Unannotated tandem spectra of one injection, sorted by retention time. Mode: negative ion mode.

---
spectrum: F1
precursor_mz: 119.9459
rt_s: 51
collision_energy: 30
mz: [51.124, 57.984, 61.987, 65.806, 68.251, 92.556, 102.612]
intensity: [4, 4, 100, 4, 4, 3, 3]

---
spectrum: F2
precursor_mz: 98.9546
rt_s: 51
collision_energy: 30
mz: [67.991, 98.955]
intensity: [1, 100]

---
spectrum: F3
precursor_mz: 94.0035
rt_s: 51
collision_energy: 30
mz: [52.018, 61.946, 64.005, 94.004]
intensity: [4, 5, 44, 100]

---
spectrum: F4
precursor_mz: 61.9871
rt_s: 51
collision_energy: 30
mz: [61.987]
intensity: [100]

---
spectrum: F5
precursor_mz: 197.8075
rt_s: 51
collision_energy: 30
mz: [115.962, 117.958, 153.899, 160.841, 162.838, 197.808]
intensity: [3, 3, 3, 30, 85, 100]

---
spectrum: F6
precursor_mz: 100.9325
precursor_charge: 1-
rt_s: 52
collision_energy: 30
mz: [99.925, 100.932, 100.960]
intensity: [52, 100, 1]

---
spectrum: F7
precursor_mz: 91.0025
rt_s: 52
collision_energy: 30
mz: [56.997, 58.970, 74.990, 88.545]
intensity: [23, 18, 100, 17]

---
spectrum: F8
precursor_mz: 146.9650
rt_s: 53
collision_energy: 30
mz: [58.958, 61.987, 80.013, 87.924, 102.948]
intensity: [4, 100, 3, 12, 23]

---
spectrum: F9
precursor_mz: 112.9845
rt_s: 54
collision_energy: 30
mz: [58.710, 62.439, 68.994, 83.304]
intensity: [38, 42, 100, 41]

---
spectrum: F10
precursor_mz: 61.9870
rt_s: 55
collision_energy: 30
mz: [61.987]
intensity: [100]

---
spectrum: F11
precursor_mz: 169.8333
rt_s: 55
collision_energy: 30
mz: [132.867, 134.864, 169.833]
intensity: [30, 100, 28]

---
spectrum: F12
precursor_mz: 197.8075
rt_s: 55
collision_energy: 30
mz: [160.841, 162.838, 197.808]
intensity: [36, 91, 100]

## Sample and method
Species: Arabidopsis thaliana
Instrument: Thermo Q Exactive HF hybrid Orbitrap
Material: plant tissue
Method: HILIC amide, negative mode
Dataset: Arabidopsis Nit1 knockout metabolomics
